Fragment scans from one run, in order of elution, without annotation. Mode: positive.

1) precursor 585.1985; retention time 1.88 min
585.1976,100 514.7681,4 411.1012,5 403.1167,21 395.1334,38 205.0667,7 201.8307,4 156.9093,3 124.1585,3 122.9030,3

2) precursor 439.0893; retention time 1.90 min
427.8831,2 403.1118,100 281.0525,3 275.0197,17 257.0546,5 257.0089,12 239.0434,34 221.0333,5 208.1158,2 131.0237,2 91.8826,2

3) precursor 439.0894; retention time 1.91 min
403.1116,100 281.0542,4 275.0202,18 257.0539,5 257.0098,12 239.0433,36 221.0331,7 179.0225,2 155.0382,2 113.0545,1 104.1129,1

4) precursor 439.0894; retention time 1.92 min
427.8702,2 403.1118,100 327.2512,2 281.0540,4 275.0200,19 257.0537,7 257.0096,12 239.0434,32 221.0327,6 168.8900,2

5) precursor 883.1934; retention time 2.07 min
479.0618,100 461.0967,45 443.0874,27 365.0531,15 323.0432,15 281.0318,14 219.0177,16 177.0061,7 158.9964,12

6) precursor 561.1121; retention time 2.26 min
561.1097,72 543.1042,35 461.0965,100 443.0844,59 365.0521,43 341.0537,25 323.0436,68 305.0339,23 303.0381,41 299.0427,18 289.0230,16 281.0327,60 277.0229,13 265.0228,12 263.0224,27 247.0118,11 237.0282,20 235.0105,10 219.0175,44 217.0013,22 177.0064,43 158.9961,40

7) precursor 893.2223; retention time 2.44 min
798.1149,5 625.9620,5 622.8431,5 544.5724,5 536.9627,5 489.0910,100 461.0958,49 443.0848,26 425.0739,6 365.0540,18 323.0450,18 305.0332,9 303.0378,13 299.0445,5 281.0339,8 265.0231,5 263.0230,10 247.0139,5 219.0177,10 177.0068,7 158.9967,7

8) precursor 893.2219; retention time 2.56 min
489.0906,100 461.0971,46 443.0864,31 365.0545,14 323.0420,14 305.0331,10 303.0399,15 281.0327,11 263.3167,5 219.0182,10 183.1229,5 167.1177,5 158.9960,13 122.0554,6 80.8818,5

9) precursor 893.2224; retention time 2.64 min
489.0911,100 461.0959,41 458.3076,5 443.0855,27 407.1231,5 393.0374,5 365.0539,17 323.0429,17 303.0375,13 299.0449,5 281.0330,10 263.0227,13 219.0175,13 177.0069,8 158.9960,11 111.0115,4 72.0106,4

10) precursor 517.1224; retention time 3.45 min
489.1281,4 471.1167,100 411.1001,2 369.1233,1 351.0735,1 327.0745,31 309.0633,10 279.0396,1 237.0278,3 219.0168,2 158.9963,2

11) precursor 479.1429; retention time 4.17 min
433.1974,5 433.1374,100 319.1051,26 301.0957,24 280.3256,3 237.0286,5 219.0180,5 82.8673,4

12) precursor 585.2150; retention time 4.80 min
585.2116,100 560.2989,5 365.1052,15 349.1101,17 328.3349,4 259.1681,5 176.9982,5 105.0081,3 84.9466,4

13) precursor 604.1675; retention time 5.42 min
586.5939,3 499.0830,3 337.8064,6 337.7715,4 255.2912,3 164.0426,7 163.0387,100 147.0438,100 135.0449,3 105.0340,6

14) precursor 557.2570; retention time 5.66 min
557.2518,100 317.0839,75 307.0265,7 263.1618,27 224.1689,6

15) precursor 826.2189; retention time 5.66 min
207.0649,100 175.0393,17 163.0388,78 140.1558,3

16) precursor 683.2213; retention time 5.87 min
637.2178,44 532.7280,5 517.1738,36 515.1805,90 428.9778,6 425.0731,8 413.1493,7 397.1525,11 397.0844,6 395.1370,55 383.0654,29 371.1375,6 365.0541,13 321.0497,47 281.1040,5 279.0382,100 261.0281,28 237.0284,7 217.7765,5 215.9737,5 200.7804,5 171.0520,5

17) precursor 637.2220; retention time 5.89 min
637.2258,100 515.1808,26 404.7540,7 395.1375,19 383.0654,11 379.0625,18 353.1271,8 321.0484,12 279.0394,33 261.0278,12 169.9760,6

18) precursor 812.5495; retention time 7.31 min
745.7784,3 721.6937,3 665.9937,3 551.4985,19 539.2906,8 337.9038,5 313.2734,46 258.7831,2 239.2376,3 184.0731,100 86.0972,3 83.0861,2 81.8897,2 79.9702,2 78.0061,2

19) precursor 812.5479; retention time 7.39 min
623.9645,2 591.8679,2 551.5029,11 539.2883,4 493.1142,2 378.2834,2 377.0078,2 342.6868,2 313.2733,35 239.2360,5 184.0731,100 127.9654,2 116.0058,2 104.1073,2 95.0859,2 93.8764,2 86.0970,4

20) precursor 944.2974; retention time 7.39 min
860.8258,4 518.1639,3 508.3377,3 399.9956,3 325.1064,100 307.0965,6 265.0843,7 251.1976,3 201.0547,8 188.0458,4 187.0383,4 164.0829,59 163.0750,29 137.0602,5 131.0495,4 129.9337,3

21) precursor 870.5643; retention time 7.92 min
870.5616,100 838.5327,3 745.8336,1 594.2765,4 593.2723,7 592.2656,28 591.2578,11 560.2406,2 548.2748,6 534.2580,2 533.2531,7 532.2482,1 531.2375,12 520.2454,8 519.2369,12 516.2543,1 492.2501,2 460.2243,2 459.2149,4 414.2002,1 220.0762,1 184.0728,2

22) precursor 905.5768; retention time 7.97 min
905.5751,65 772.0564,6 627.2794,100 626.2734,33 609.2659,9 567.2599,42 566.2428,8 544.1314,5 307.2260,5 276.3313,4 207.8398,4 164.1799,4 76.9772,4

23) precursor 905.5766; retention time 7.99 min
905.5757,71 627.2810,100 627.1858,7 626.2717,44 609.2612,5 595.2527,6 594.2559,5 568.1696,4 567.2600,38 236.0918,4 224.7683,4 199.0719,4 86.0341,4

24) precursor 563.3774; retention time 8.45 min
553.2486,5 369.2236,6 329.1925,12 283.1512,22 253.1404,61 242.8713,5 223.1299,36 207.0986,85 193.1194,10 177.0880,100 73.8928,4 59.0498,5

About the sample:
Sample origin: Gardenia jasminoides
Acquired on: Orbitrap Fusion
Sample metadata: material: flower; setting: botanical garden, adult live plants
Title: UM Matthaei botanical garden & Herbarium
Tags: Plant peptides
Accession: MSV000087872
